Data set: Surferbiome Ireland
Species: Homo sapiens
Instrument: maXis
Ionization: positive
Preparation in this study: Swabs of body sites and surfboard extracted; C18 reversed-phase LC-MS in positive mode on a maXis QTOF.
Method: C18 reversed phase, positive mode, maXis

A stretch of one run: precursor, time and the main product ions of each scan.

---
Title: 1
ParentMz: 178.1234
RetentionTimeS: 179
productMz: [99.0785, 113.0978, 118.0879, 128.1434, 143.1015, 143.9923, 144.0972, 159.0506, 160.0700, 178.1243]
rel: [144, 175, 209, 79, 166, 240, 222, 257, 74, 999]

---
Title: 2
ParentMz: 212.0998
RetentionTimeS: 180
productMz: [95.0464, 105.0340, 109.0505, 133.0844, 135.0800, 139.8318, 140.1446, 145.8300, 149.0598, 150.0632, 151.0636, 152.9433, 167.1045, 177.1122, 184.9103, 193.1525, 195.1023, 212.1032]
rel: [48, 430, 59, 50, 42, 47, 45, 73, 999, 147, 53, 60, 53, 59, 50, 45, 59, 55]

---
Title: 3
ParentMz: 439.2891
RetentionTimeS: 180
productMz: [124.0432, 132.0659, 158.0619, 169.1096, 175.0916, 183.1555, 185.9524, 189.1593, 211.1491, 212.1470, 229.1536, 229.1988, 231.1137, 233.0808, 267.0554, 278.1280, 283.8190, 292.9090, 324.2138, 325.2283, 326.2060, 328.8501, 338.1063, 363.0540, 364.1267, 368.1623, 383.0513, 439.2907]
rel: [484, 333, 424, 439, 447, 560, 348, 363, 363, 439, 454, 454, 348, 999, 530, 386, 492, 333, 363, 401, 560, 439, 462, 348, 424, 424, 348, 893]

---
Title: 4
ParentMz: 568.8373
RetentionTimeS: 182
productMz: [86.0934, 133.0615, 177.0725, 182.1017, 205.9384, 210.0954, 210.1819, 215.1416, 221.0774, 230.1167, 231.0956, 231.1228, 256.1281, 278.9574, 287.1608, 306.9607, 329.1848, 337.1112, 338.1063, 339.2080, 359.1708, 371.1931, 435.1514, 440.2583, 451.1271, 465.1845, 507.2888, 544.2526]
rel: [263, 268, 293, 348, 259, 263, 288, 378, 338, 999, 259, 412, 288, 333, 259, 278, 263, 263, 268, 412, 268, 288, 323, 253, 253, 358, 298, 293]

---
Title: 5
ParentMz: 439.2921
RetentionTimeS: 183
productMz: [116.0768, 117.0770, 126.0526, 132.1001, 173.1516, 184.1515, 185.1617, 211.1447, 229.1585, 237.0532, 246.1521, 263.0554, 270.0980, 297.1119, 301.0928, 304.1393, 305.0517, 309.0364, 324.2272, 343.2133, 359.1935, 380.0847, 390.1685, 402.2401, 419.7162, 425.2975, 437.3477, 439.2910]
rel: [288, 317, 300, 306, 452, 323, 364, 317, 570, 306, 394, 353, 347, 347, 317, 353, 370, 288, 670, 370, 317, 394, 288, 323, 353, 370, 323, 999]

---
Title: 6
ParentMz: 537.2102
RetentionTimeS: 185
productMz: [105.0341, 117.0942, 149.0620, 156.0813, 211.0993, 216.1107, 223.1363, 225.1096, 229.1626, 231.1288, 233.0791, 239.1205, 261.1117, 265.0193, 267.0456, 268.9069, 319.1538, 327.0681, 328.1799, 336.1427, 337.1059, 338.1172, 342.1572, 365.1391, 365.6911, 390.1607, 429.2049, 518.9372]
rel: [235, 324, 259, 214, 315, 226, 271, 311, 263, 218, 210, 214, 206, 239, 190, 271, 239, 202, 230, 235, 999, 218, 247, 243, 291, 198, 311, 218]

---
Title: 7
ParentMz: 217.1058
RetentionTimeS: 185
productMz: [105.0334, 157.9719, 158.0569, 177.0936, 183.0974, 195.0497, 201.1457, 215.0187, 217.1028]
rel: [621, 477, 333, 433, 999, 744, 422, 466, 599]

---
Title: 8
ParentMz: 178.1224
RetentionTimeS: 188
productMz: [99.9968, 118.0879, 131.9700, 135.9431, 143.1040, 144.1140, 146.0101, 150.0124, 158.9654, 171.9494, 178.1231]
rel: [127, 363, 420, 337, 363, 293, 204, 382, 395, 369, 999]

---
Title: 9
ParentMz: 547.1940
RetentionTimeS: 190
productMz: [233.0800, 250.9657, 337.1049, 338.1081]
rel: [231, 41, 999, 327]

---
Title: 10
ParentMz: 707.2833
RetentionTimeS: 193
productMz: [90.0537, 136.0729, 147.0785, 159.0430, 164.0836, 226.1185, 241.1381, 260.1266, 267.1658, 277.0583, 295.0562, 332.1566, 339.1122, 343.9281, 345.2011, 352.0152, 365.1375, 366.1357, 366.1689, 376.2193, 384.2115, 477.2273, 527.2707, 580.7424, 663.6747, 689.7404, 703.8551, 705.1847]
rel: [163, 163, 151, 160, 172, 220, 151, 163, 163, 169, 154, 217, 148, 199, 181, 208, 999, 235, 220, 163, 241, 205, 163, 154, 157, 202, 205, 148]

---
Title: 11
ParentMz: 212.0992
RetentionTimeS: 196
productMz: [83.0861, 84.0856, 105.0332, 125.0592, 127.0746, 134.9876, 149.0600, 150.0664, 151.0647, 151.1638, 171.1060, 193.0863, 195.1190]
rel: [53, 52, 223, 47, 48, 45, 999, 105, 45, 46, 53, 46, 41]

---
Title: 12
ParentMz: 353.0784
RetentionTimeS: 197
productMz: [86.0602, 152.1062, 155.1069, 160.9969, 164.1090, 167.0685, 211.1369, 227.1450, 239.1403, 241.1103, 241.9630, 245.8840, 252.2365, 265.1520, 288.0846, 295.0494, 295.1519, 306.0037, 307.0478, 313.0575, 314.2404, 315.0655, 316.0860, 317.1896, 324.0876, 351.1857, 351.2126, 353.0801]
rel: [500, 301, 370, 327, 413, 362, 525, 577, 465, 672, 370, 344, 190, 353, 637, 319, 258, 267, 474, 465, 250, 370, 517, 491, 405, 740, 999, 465]
